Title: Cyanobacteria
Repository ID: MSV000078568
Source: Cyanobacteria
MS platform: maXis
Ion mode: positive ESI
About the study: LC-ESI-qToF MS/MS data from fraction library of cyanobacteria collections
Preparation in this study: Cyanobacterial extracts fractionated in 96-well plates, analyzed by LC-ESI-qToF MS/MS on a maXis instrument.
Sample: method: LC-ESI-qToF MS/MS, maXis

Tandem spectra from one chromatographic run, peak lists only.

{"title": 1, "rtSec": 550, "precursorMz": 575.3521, "mz_values": [276.1643, 331.1656, 345.2394, 359.1882, 527.3672, 556.3826, 572.3790, 573.3094, 573.3765, 573.4386], "intensity_values": [21, 33, 24, 25, 36, 21, 28, 25, 30, 100]}

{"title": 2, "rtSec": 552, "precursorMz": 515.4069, "mz_values": [161.0597, 227.2032, 234.1558, 235.1254, 235.1606, 259.1313, 275.1616, 315.1893, 343.2278, 475.1976], "intensity_values": [23, 27, 33, 42, 38, 31, 100, 43, 25, 25]}

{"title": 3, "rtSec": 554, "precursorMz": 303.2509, "mz_values": [147.1236, 161.1304, 176.0697, 197.1286, 257.1891, 259.2003, 301.1323, 301.1878, 301.2107, 301.2924], "intensity_values": [54, 71, 51, 71, 52, 66, 60, 79, 100, 53]}

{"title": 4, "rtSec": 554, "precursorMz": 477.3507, "mz_values": [107.0872, 193.0788, 369.2141, 417.2959, 429.3300, 433.3270, 475.2001, 475.2467, 475.3177, 475.3753], "intensity_values": [42, 46, 38, 49, 40, 100, 46, 43, 48, 42]}

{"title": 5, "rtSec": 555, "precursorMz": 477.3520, "mz_values": [221.1143, 279.1957, 358.2762, 363.2112, 364.2191, 417.2935, 433.3283, 434.3351, 459.2778, 475.3043], "intensity_values": [35, 15, 17, 57, 21, 21, 100, 32, 21, 20]}

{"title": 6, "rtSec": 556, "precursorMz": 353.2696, "mz_values": [149.1296, 157.1415, 198.2113, 239.2213, 310.2175, 315.2252, 319.2587, 331.3048, 337.2518, 351.2879], "intensity_values": [65, 66, 69, 66, 77, 77, 66, 66, 70, 100]}

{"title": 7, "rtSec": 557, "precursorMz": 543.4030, "mz_values": [121.0605, 150.1317, 151.0426, 173.1297, 184.8857, 276.1675, 292.1741, 371.2547, 373.2804, 541.3461], "intensity_values": [36, 47, 35, 58, 39, 38, 35, 52, 38, 100]}

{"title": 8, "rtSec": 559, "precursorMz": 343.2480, "mz_values": [128.0638, 137.0997, 145.1029, 167.0029, 195.1080, 263.1591, 270.1422, 317.2067, 341.2046, 341.2596], "intensity_values": [32, 35, 28, 31, 28, 28, 34, 35, 100, 76]}

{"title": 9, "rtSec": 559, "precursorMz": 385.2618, "mz_values": [117.0686, 121.1011, 157.1023, 165.8937, 211.0308, 263.2560, 269.0280, 315.2250, 371.2288, 383.2518], "intensity_values": [70, 63, 83, 63, 70, 65, 72, 69, 100, 69]}

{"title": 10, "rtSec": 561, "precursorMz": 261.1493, "mz_values": [129.0702, 130.0828, 162.9466, 190.1148, 201.1627, 202.1671, 217.1423, 259.1104, 259.2916], "intensity_values": [54, 78, 60, 68, 71, 57, 83, 100, 71]}

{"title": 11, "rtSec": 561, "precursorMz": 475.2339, "mz_values": [151.0964, 167.1032, 211.1455, 241.1703, 333.3272, 341.2393, 433.2972, 473.1028, 473.1963, 473.3347], "intensity_values": [62, 65, 67, 68, 93, 89, 85, 100, 78, 78]}

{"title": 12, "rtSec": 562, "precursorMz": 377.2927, "mz_values": [163.0483, 163.0788, 243.9381, 251.1485, 268.2682, 331.2669, 353.2301, 357.2335, 375.2128, 375.2844], "intensity_values": [25, 25, 26, 25, 26, 38, 30, 27, 81, 100]}

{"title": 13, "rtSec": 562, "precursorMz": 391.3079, "mz_values": [153.0154, 158.1184, 183.0208, 215.1851, 289.1412, 328.2567, 331.2612, 353.2316, 377.1871, 388.3529], "intensity_values": [48, 45, 42, 43, 49, 44, 100, 47, 52, 58]}

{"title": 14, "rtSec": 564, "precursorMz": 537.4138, "mz_values": [149.0936, 194.1250, 235.1296, 236.1352, 239.1248, 319.2234, 320.2292, 365.2647, 393.2958, 491.3661], "intensity_values": [11, 11, 100, 13, 10, 49, 27, 28, 9, 9]}

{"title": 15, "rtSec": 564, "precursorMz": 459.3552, "mz_values": [129.0522, 137.0952, 191.1150, 203.0748, 209.1734, 274.1805, 281.1773, 422.3040, 456.2792, 457.3546], "intensity_values": [73, 69, 73, 74, 68, 74, 69, 72, 100, 100]}

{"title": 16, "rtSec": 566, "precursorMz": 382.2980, "mz_values": [119.0840, 198.1386, 277.2635, 301.2165, 305.1701, 315.2147, 363.3111, 365.2101, 380.1302, 380.2872], "intensity_values": [37, 38, 37, 80, 44, 39, 53, 46, 43, 100]}

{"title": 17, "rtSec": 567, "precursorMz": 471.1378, "mz_values": [97.0774, 152.1183, 172.1138, 173.1234, 197.1342, 259.0691, 315.1943, 320.7077, 452.4137, 469.2934], "intensity_values": [38, 30, 95, 30, 30, 34, 58, 33, 35, 100]}

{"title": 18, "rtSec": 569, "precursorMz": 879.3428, "mz_values": [172.1136, 286.0354, 471.1039, 472.1057, 473.1011, 474.1029, 475.0977], "intensity_values": [20, 4, 100, 19, 46, 7, 4]}

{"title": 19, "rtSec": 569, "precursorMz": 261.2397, "mz_values": [129.0702, 133.0988, 159.1191, 161.1404, 163.1450, 164.1503, 175.1440, 179.1406, 201.1611, 243.2104], "intensity_values": [27, 30, 31, 27, 42, 28, 48, 37, 27, 100]}

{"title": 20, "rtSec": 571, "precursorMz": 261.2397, "mz_values": [76.0240, 131.0858, 149.1327, 151.1131, 163.1472, 173.1315, 191.1480, 243.2083, 244.2143, 259.2778], "intensity_values": [40, 38, 47, 47, 72, 86, 39, 71, 40, 100]}

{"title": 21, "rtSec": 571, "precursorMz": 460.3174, "mz_values": [139.0805, 156.0455, 174.0528, 234.1545, 275.1602, 327.2295, 328.2314, 346.2376, 347.2580, 457.2799], "intensity_values": [8, 30, 11, 9, 78, 100, 37, 9, 8, 8]}

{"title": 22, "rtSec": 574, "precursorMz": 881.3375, "mz_values": [172.1151, 226.9451, 268.0259, 315.1827, 471.1024, 472.1014, 473.1013, 474.1050, 475.1038, 851.0466], "intensity_values": [28, 7, 7, 6, 100, 26, 73, 20, 18, 6]}

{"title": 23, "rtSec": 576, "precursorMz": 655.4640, "mz_values": [288.1681, 289.1758, 333.1687, 335.1830, 349.2032, 539.3702, 609.4108, 610.4157, 611.4237, 653.4388], "intensity_values": [42, 30, 26, 25, 18, 36, 100, 46, 23, 39]}

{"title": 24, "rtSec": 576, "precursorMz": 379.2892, "mz_values": [121.1035, 139.0782, 149.0250, 201.1275, 209.0900, 212.1600, 226.9544, 268.2131, 292.2324, 348.3197], "intensity_values": [66, 65, 62, 61, 67, 62, 100, 65, 61, 73]}

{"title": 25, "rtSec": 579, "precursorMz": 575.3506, "mz_values": [226.9476, 235.1273, 341.2062, 359.2182, 360.2207, 529.3798, 565.3976, 572.4205, 573.3361, 573.4114], "intensity_values": [25, 40, 26, 100, 42, 49, 30, 36, 38, 32]}

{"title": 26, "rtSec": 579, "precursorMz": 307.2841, "mz_values": [95.0861, 109.1001, 137.1325, 151.1110, 177.1251, 205.1587, 243.2117, 261.2195, 262.2256, 305.1604], "intensity_values": [21, 16, 17, 22, 18, 14, 17, 36, 22, 100]}

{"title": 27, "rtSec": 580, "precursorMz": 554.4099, "mz_values": [158.9704, 177.1090, 210.1186, 337.2254, 417.2445, 481.9820, 543.3845, 551.3488, 551.9034, 552.3580], "intensity_values": [24, 30, 28, 33, 28, 25, 42, 100, 25, 32]}

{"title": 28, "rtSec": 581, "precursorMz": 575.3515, "mz_values": [235.1306, 275.1607, 341.2050, 347.2533, 359.2183, 360.2202, 529.3859, 560.3131, 573.3341, 573.4517], "intensity_values": [36, 22, 23, 19, 100, 33, 43, 18, 34, 19]}

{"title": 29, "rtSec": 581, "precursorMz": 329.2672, "mz_values": [145.1031, 168.1520, 193.1010, 241.2263, 255.1222, 285.2767, 286.2794, 287.2159, 303.2925, 326.3381], "intensity_values": [41, 32, 31, 34, 34, 76, 100, 41, 34, 33]}

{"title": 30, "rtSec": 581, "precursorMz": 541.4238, "mz_values": [165.1157, 199.0753, 275.1605, 461.3421, 483.3411, 484.3510, 497.3720, 499.3733, 538.5860, 539.3367], "intensity_values": [41, 38, 48, 38, 100, 85, 46, 45, 43, 52]}

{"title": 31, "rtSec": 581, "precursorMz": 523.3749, "mz_values": [121.1013, 123.0780, 195.1027, 198.9995, 219.0999, 250.1432, 317.1256, 327.2303, 338.2213, 521.2886], "intensity_values": [36, 33, 35, 38, 100, 38, 36, 48, 35, 38]}

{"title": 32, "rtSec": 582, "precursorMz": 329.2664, "mz_values": [97.1048, 126.1413, 157.1041, 162.1348, 170.8516, 173.1561, 268.2639, 285.2787, 286.2825, 327.2200], "intensity_values": [22, 20, 20, 19, 20, 21, 23, 42, 100, 27]}

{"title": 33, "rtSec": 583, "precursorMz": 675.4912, "mz_values": [221.1539, 263.1614, 307.1888, 308.1935, 315.1936, 337.1985, 559.3944, 629.4404, 630.4410, 631.4438], "intensity_values": [28, 59, 50, 26, 26, 34, 28, 95, 100, 27]}

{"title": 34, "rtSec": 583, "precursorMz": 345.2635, "mz_values": [165.0696, 187.0787, 201.1810, 246.1530, 267.1580, 283.1997, 285.1723, 305.1945, 308.2580, 343.2236], "intensity_values": [7, 10, 9, 7, 7, 9, 8, 7, 8, 100]}

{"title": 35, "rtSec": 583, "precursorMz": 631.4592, "mz_values": [226.9483, 235.1308, 263.1617, 275.1612, 288.1692, 295.1860, 319.2257, 329.2386, 587.4263, 588.4307], "intensity_values": [19, 60, 20, 100, 45, 17, 23, 32, 57, 34]}

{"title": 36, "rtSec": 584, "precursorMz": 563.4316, "mz_values": [194.1250, 234.1587, 235.1301, 236.1334, 239.1264, 345.2397, 346.2454, 405.2966, 406.3005, 517.3830], "intensity_values": [7, 19, 100, 22, 6, 25, 8, 25, 6, 10]}

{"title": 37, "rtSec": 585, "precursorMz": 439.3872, "mz_values": [105.0685, 107.0873, 133.0986, 137.1319, 149.0946, 189.1651, 283.2201, 287.2418, 301.2131, 437.2346], "intensity_values": [29, 30, 30, 43, 53, 49, 38, 31, 77, 100]}

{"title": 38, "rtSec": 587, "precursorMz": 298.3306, "mz_values": [89.0602, 138.0615, 139.1181, 155.1027, 184.8887, 218.0320, 229.2131, 230.2157, 257.2450, 258.2476], "intensity_values": [14, 18, 17, 14, 14, 14, 65, 17, 100, 41]}

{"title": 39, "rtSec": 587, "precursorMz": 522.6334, "mz_values": [105.0766, 165.0952, 165.1285, 171.1040, 177.1116, 219.0989, 270.3153, 405.3592, 439.3625, 488.3287], "intensity_values": [60, 100, 73, 65, 73, 64, 65, 61, 64, 73]}

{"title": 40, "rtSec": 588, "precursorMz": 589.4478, "mz_values": [179.0675, 273.1877, 275.1614, 315.1917, 316.1934, 343.2259, 345.2403, 543.4003, 544.4027, 545.4005], "intensity_values": [10, 9, 26, 71, 22, 23, 15, 100, 36, 10]}

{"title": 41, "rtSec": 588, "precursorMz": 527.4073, "mz_values": [184.8941, 234.1589, 235.1307, 274.1920, 275.1617, 315.1972, 316.9449, 467.3527, 525.2844, 525.3530], "intensity_values": [12, 15, 20, 19, 9, 13, 9, 16, 20, 100]}

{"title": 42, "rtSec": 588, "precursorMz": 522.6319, "mz_values": [109.1004, 165.0901, 174.0975, 191.0683, 205.1379, 270.3167, 273.1272, 307.1864, 458.3400, 519.3291], "intensity_values": [46, 97, 30, 28, 34, 100, 29, 28, 32, 29]}

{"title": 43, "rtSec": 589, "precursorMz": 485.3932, "mz_values": [161.0977, 165.0869, 216.1819, 315.1891, 427.3559, 469.3222, 477.3708, 478.8459, 482.2723, 483.3115], "intensity_values": [29, 38, 29, 61, 100, 30, 29, 28, 44, 45]}

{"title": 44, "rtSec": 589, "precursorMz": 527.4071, "mz_values": [235.1298, 274.1896, 299.1737, 345.2415, 413.3052, 467.3441, 524.3805, 524.6053, 525.2860, 525.3543], "intensity_values": [26, 12, 6, 10, 6, 19, 6, 9, 26, 100]}

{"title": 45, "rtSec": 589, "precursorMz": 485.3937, "mz_values": [97.1049, 159.0433, 205.1232, 225.7838, 329.2385, 427.3580, 441.2919, 442.2887, 483.2959, 483.3458], "intensity_values": [27, 28, 29, 28, 37, 100, 31, 39, 44, 32]}

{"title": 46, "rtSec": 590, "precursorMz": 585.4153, "mz_values": [179.0694, 205.0810, 235.1276, 275.1607, 315.1926, 343.2241, 344.2335, 345.2392, 543.4012, 544.4014], "intensity_values": [10, 9, 9, 100, 46, 17, 13, 18, 64, 11]}

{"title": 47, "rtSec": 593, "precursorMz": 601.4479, "mz_values": [233.1480, 273.1816, 275.1597, 276.1642, 295.1494, 315.1907, 555.4012, 556.4071, 557.4119, 599.3903], "intensity_values": [13, 10, 84, 26, 11, 45, 100, 38, 12, 18]}

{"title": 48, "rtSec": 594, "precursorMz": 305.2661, "mz_values": [122.1042, 205.1978, 212.1514, 215.0131, 233.9782, 254.0807, 262.1469, 303.1389, 303.1938, 303.2272], "intensity_values": [71, 75, 76, 76, 80, 90, 97, 100, 76, 95]}

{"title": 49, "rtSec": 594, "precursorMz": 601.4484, "mz_values": [234.1560, 235.1287, 275.1621, 276.1682, 301.2064, 315.1927, 385.2353, 445.3185, 555.3997, 556.4034], "intensity_values": [30, 60, 41, 13, 15, 13, 13, 26, 100, 40]}

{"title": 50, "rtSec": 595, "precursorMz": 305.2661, "mz_values": [134.1060, 158.9630, 160.1142, 173.1379, 213.1787, 219.1708, 243.2085, 281.0307, 292.7328, 303.1396], "intensity_values": [51, 56, 53, 65, 48, 56, 63, 51, 52, 100]}

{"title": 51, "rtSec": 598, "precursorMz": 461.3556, "mz_values": [98.0387, 197.1569, 201.0713, 279.2623, 393.2002, 423.3278, 431.3495, 443.3515, 458.3539, 459.3408], "intensity_values": [70, 86, 61, 68, 100, 59, 70, 61, 65, 82]}

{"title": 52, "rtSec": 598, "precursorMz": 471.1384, "mz_values": [116.0507, 172.1161, 173.1184, 231.0835, 319.1385, 327.2393, 423.3155, 469.2711, 469.3824, 469.4176], "intensity_values": [41, 100, 26, 25, 25, 25, 26, 46, 38, 24]}

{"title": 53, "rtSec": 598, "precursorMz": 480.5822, "mz_values": [149.0272, 179.0185, 205.0897, 220.1354, 323.3294, 328.2430, 397.3545, 413.2672, 414.2612, 419.2392], "intensity_values": [24, 21, 20, 19, 20, 19, 19, 100, 30, 22]}

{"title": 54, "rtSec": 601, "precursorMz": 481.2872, "mz_values": [209.1190, 271.1086, 301.1403, 412.8299, 413.2658, 414.1631, 414.2671, 415.2708, 416.2901, 436.3274], "intensity_values": [4, 4, 8, 3, 100, 4, 45, 8, 7, 5]}

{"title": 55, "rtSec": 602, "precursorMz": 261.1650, "mz_values": [135.1266, 137.1093, 171.1144, 251.1584, 259.1149, 259.2840], "intensity_values": [80, 78, 74, 68, 100, 74]}

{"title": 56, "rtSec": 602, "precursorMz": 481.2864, "mz_values": [413.2652, 414.2697, 415.2666], "intensity_values": [100, 28, 4]}

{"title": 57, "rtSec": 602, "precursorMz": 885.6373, "mz_values": [268.9625, 301.1348, 413.2646, 414.2660, 430.2447, 461.3296, 495.2986, 496.3013, 497.3025, 498.2462], "intensity_values": [6, 11, 65, 7, 5, 6, 100, 32, 9, 8]}

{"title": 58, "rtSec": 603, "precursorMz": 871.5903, "mz_values": [301.1394, 413.2659, 414.2682, 415.2742, 480.5500, 481.2530, 482.2555, 803.5427], "intensity_values": [12, 100, 29, 6, 6, 10, 5, 3]}

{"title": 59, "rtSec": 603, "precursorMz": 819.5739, "mz_values": [429.2398, 430.2423, 430.9161, 431.2421], "intensity_values": [100, 28, 6, 12]}

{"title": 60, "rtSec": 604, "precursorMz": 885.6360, "mz_values": [226.9519, 404.3305, 413.2661, 414.2633, 475.1056, 495.2978, 496.3064, 498.2426, 573.2483, 883.5900], "intensity_values": [26, 11, 46, 15, 14, 100, 33, 18, 12, 20]}

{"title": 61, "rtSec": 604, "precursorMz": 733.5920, "mz_values": [219.0560, 231.1953, 295.1538, 343.2235, 344.2236, 345.2357, 347.2189, 413.2662, 414.2752, 731.4576], "intensity_values": [34, 29, 33, 100, 59, 91, 31, 78, 44, 33]}

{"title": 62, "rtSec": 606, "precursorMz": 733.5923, "mz_values": [215.0920, 343.2225, 344.2272, 345.2383, 347.2192, 347.2510, 413.2654, 414.2715, 699.4783, 731.4760], "intensity_values": [11, 100, 21, 42, 19, 14, 12, 14, 11, 11]}

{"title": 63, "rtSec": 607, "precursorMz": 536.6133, "mz_values": [171.1172, 248.9493, 268.3024, 271.3150, 284.2908, 379.9056, 496.2992, 533.3771, 533.6990, 533.8645], "intensity_values": [33, 34, 44, 36, 100, 33, 45, 44, 43, 36]}

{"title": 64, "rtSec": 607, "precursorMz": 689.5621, "mz_values": [193.0790, 209.0470, 226.9507, 264.0093, 349.2118, 369.2222, 413.2658, 444.1896, 686.4559, 687.3950], "intensity_values": [51, 58, 73, 52, 54, 59, 79, 54, 100, 62]}

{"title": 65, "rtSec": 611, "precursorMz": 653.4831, "mz_values": [226.9520, 287.1609, 343.2224, 359.2101, 526.3563, 567.3617, 635.4289, 636.4343, 651.4398, 651.4738], "intensity_values": [88, 55, 62, 70, 58, 100, 92, 86, 58, 54]}

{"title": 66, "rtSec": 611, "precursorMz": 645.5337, "mz_values": [234.1612, 235.1300, 280.2034, 325.1920, 341.1708, 343.2212, 344.2432, 583.4669, 601.4374, 602.4546], "intensity_values": [38, 100, 50, 63, 39, 51, 36, 45, 55, 40]}

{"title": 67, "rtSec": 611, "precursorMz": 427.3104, "mz_values": [142.9944, 152.0475, 226.9502, 294.9368, 302.1523, 361.2475, 363.2475, 386.1805, 425.2575, 425.3254], "intensity_values": [25, 29, 100, 29, 28, 29, 24, 29, 30, 25]}

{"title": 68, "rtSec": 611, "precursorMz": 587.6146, "mz_values": [95.0841, 159.1289, 259.1967, 275.1606, 276.1651, 322.2815, 335.2834, 545.4139, 585.3520, 585.5626], "intensity_values": [22, 20, 22, 88, 23, 23, 27, 100, 26, 33]}

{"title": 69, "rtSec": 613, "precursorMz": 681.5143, "mz_values": [128.9553, 226.9503, 275.1586, 289.1804, 343.2272, 636.4400, 638.4346, 677.4305, 678.4435, 679.4532], "intensity_values": [41, 41, 55, 88, 97, 58, 72, 53, 44, 100]}

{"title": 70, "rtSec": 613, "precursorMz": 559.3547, "mz_values": [204.1344, 235.2374, 275.1590, 303.2307, 343.2220, 556.3159, 557.3173, 557.3774, 557.4386, 557.6028], "intensity_values": [29, 38, 36, 44, 53, 29, 65, 46, 55, 100]}

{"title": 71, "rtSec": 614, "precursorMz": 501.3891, "mz_values": [226.9507, 234.1643, 235.1313, 273.1825, 275.1602, 276.1654, 315.1901, 316.1867, 343.2234, 437.2476], "intensity_values": [49, 17, 16, 24, 80, 24, 100, 20, 14, 15]}

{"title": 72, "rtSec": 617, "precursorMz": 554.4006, "mz_values": [133.1011, 145.0989, 147.1154, 257.1852, 275.2018, 303.2329, 321.2404, 343.2249, 551.3544, 552.3550], "intensity_values": [24, 32, 19, 23, 100, 32, 34, 22, 36, 30]}

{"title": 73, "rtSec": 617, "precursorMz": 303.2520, "mz_values": [120.0810, 135.1152, 161.1183, 193.0849, 197.1571, 213.0687, 263.1988, 284.0685, 301.1180, 301.2084], "intensity_values": [51, 72, 56, 53, 47, 57, 62, 48, 100, 48]}

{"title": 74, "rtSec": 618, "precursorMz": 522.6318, "mz_values": [157.1020, 200.9501, 253.0386, 275.1936, 303.2334, 304.2444, 326.6551, 327.2262, 328.2312, 345.2370], "intensity_values": [60, 40, 51, 45, 46, 40, 42, 100, 50, 44]}

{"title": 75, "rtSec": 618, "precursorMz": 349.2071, "mz_values": [105.0789, 109.1027, 142.1176, 160.1295, 186.1331, 274.2206, 317.2112, 331.2678, 347.2517, 347.2905], "intensity_values": [56, 55, 51, 59, 53, 46, 53, 60, 87, 100]}

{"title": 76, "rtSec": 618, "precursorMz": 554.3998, "mz_values": [173.1303, 241.1780, 257.1897, 275.1982, 276.2032, 303.2326, 321.2390, 343.2264, 551.3505, 552.3591], "intensity_values": [47, 37, 38, 99, 39, 82, 64, 37, 56, 100]}

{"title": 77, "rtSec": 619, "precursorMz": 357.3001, "mz_values": [119.0690, 138.1272, 187.1280, 202.8756, 240.1707, 259.2104, 270.0121, 313.1940, 355.2099, 355.2783], "intensity_values": [20, 22, 22, 26, 21, 20, 21, 24, 35, 100]}

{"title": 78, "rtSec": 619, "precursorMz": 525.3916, "mz_values": [203.1055, 204.1063, 219.1029, 270.3149, 315.1888, 343.2244, 345.2408, 361.2285, 522.5931, 523.5956], "intensity_values": [29, 14, 13, 13, 27, 13, 29, 16, 100, 56]}

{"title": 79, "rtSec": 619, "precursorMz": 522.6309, "mz_values": [203.1062, 315.1916, 316.1936, 327.2308, 328.2411, 343.2203, 344.2320, 346.2420, 455.2676, 520.3809], "intensity_values": [65, 100, 16, 17, 16, 28, 29, 22, 17, 17]}

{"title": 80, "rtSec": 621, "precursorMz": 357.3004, "mz_values": [149.0960, 187.0573, 192.1181, 215.0688, 229.1003, 272.9566, 314.1845, 334.0443, 338.0534, 355.2408], "intensity_values": [76, 91, 69, 66, 69, 89, 94, 96, 69, 100]}

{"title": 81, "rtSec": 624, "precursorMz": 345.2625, "mz_values": [93.0671, 149.0540, 213.0947, 240.2316, 245.2240, 316.1983, 327.2038, 343.1383, 343.2224, 343.2610], "intensity_values": [6, 6, 6, 5, 5, 6, 8, 9, 100, 6]}

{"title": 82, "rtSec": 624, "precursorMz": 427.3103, "mz_values": [226.9509, 227.1797, 301.1398, 309.2797, 324.2175, 385.1944, 386.3369, 425.2611, 425.3594, 425.4819], "intensity_values": [84, 29, 30, 28, 29, 40, 36, 51, 100, 40]}

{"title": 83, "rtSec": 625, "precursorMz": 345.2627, "mz_values": [133.0826, 137.1001, 171.1069, 229.1816, 301.2102, 325.0385, 326.0331, 327.1969, 343.1778, 343.2225], "intensity_values": [6, 8, 7, 6, 6, 6, 6, 12, 9, 100]}

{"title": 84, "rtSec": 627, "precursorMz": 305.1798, "mz_values": [123.0408, 131.0832, 177.1597, 219.1888, 259.1273, 292.1853, 303.0852, 303.1364, 303.1856, 303.2263], "intensity_values": [44, 60, 45, 47, 43, 46, 46, 100, 42, 48]}

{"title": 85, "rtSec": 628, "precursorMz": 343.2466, "mz_values": [45.9024, 109.1048, 234.1582, 255.2308, 283.8505, 340.3580, 341.1508, 341.1755, 341.2675, 341.3638], "intensity_values": [100, 87, 92, 85, 81, 85, 96, 92, 96, 81]}

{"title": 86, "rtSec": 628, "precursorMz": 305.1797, "mz_values": [107.0855, 109.1006, 150.0957, 152.1481, 172.1081, 178.9707, 212.2329, 219.9850, 303.0991, 303.1364], "intensity_values": [67, 53, 65, 61, 59, 70, 100, 54, 57, 58]}

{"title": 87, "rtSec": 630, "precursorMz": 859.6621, "mz_values": [226.9501, 243.9419, 307.8397, 315.1540, 341.2149, 440.3652, 441.2957, 442.3030, 443.3115, 477.2544], "intensity_values": [9, 6, 4, 8, 5, 7, 100, 24, 6, 4]}

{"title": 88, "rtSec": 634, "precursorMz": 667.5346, "mz_values": [205.1212, 226.9474, 275.1561, 362.9347, 455.3275, 485.2871, 503.3131, 598.4338, 664.4653, 665.4567], "intensity_values": [55, 39, 43, 45, 60, 39, 43, 39, 47, 100]}

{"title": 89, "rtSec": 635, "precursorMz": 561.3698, "mz_values": [165.1314, 275.1595, 345.2370, 346.2418, 558.3373, 558.4393, 558.5569, 559.3068, 559.3857, 559.5602], "intensity_values": [25, 23, 34, 32, 26, 23, 100, 41, 37, 34]}

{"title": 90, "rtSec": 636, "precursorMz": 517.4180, "mz_values": [226.9532, 235.1299, 273.1814, 275.1605, 276.1668, 315.1936, 441.2996, 477.3078, 515.3635, 515.4319], "intensity_values": [31, 28, 29, 69, 37, 100, 71, 92, 22, 31]}

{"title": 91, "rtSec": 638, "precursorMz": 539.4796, "mz_values": [122.0940, 141.1443, 184.8863, 261.1452, 284.2874, 325.2132, 536.3191, 536.5760, 537.3347, 537.5754], "intensity_values": [35, 26, 33, 26, 50, 56, 24, 100, 31, 100]}

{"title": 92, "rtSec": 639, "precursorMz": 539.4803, "mz_values": [122.0933, 261.1465, 275.1704, 305.2467, 325.2142, 336.9267, 356.2421, 536.5773, 537.3369, 537.5790], "intensity_values": [13, 100, 12, 12, 21, 15, 20, 78, 17, 39]}

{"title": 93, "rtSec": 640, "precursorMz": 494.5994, "mz_values": [150.1273, 157.1792, 222.1329, 226.9488, 234.0698, 237.1120, 359.2268, 366.1698, 492.5577, 493.0815], "intensity_values": [66, 66, 72, 89, 67, 71, 65, 73, 100, 73]}

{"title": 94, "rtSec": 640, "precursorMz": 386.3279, "mz_values": [177.1596, 216.2202, 276.9857, 300.1715, 320.2238, 324.2103, 371.2136, 375.0730, 383.2140, 384.2119], "intensity_values": [69, 69, 75, 80, 86, 73, 75, 100, 71, 83]}

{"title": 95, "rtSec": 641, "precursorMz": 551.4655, "mz_values": [194.1273, 239.1250, 240.1255, 263.1582, 303.2660, 304.2690, 446.4118, 474.4008, 475.4041, 505.4257], "intensity_values": [52, 53, 24, 64, 100, 36, 26, 81, 26, 30]}

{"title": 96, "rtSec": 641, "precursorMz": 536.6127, "mz_values": [122.0977, 129.9923, 226.9485, 261.1452, 265.9574, 271.2167, 284.2974, 533.3846, 534.3682, 534.5532], "intensity_values": [21, 22, 25, 100, 28, 30, 64, 22, 22, 23]}

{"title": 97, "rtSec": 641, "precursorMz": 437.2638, "mz_values": [153.9920, 158.9630, 214.2465, 215.2525, 218.9205, 253.1967, 315.1531, 315.1868, 351.1072, 382.1743], "intensity_values": [72, 61, 57, 57, 58, 58, 100, 64, 76, 61]}

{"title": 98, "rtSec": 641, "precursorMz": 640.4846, "mz_values": [115.1155, 158.9630, 178.1595, 265.1617, 311.1862, 311.2915, 313.2220, 333.2016, 637.4443, 637.9786], "intensity_values": [68, 58, 63, 59, 59, 63, 58, 73, 100, 87]}

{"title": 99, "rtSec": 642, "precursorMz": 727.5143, "mz_values": [152.0792, 169.0979, 173.0935, 207.0979, 345.2367, 367.2556, 371.2632, 441.2967, 480.3323, 725.5284], "intensity_values": [35, 37, 34, 52, 54, 40, 49, 100, 35, 36]}

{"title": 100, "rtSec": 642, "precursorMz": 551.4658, "mz_values": [194.1266, 225.1415, 239.1252, 240.1306, 263.1602, 303.2662, 304.2647, 446.4080, 474.4046, 475.4073], "intensity_values": [54, 62, 69, 38, 91, 100, 43, 38, 98, 54]}
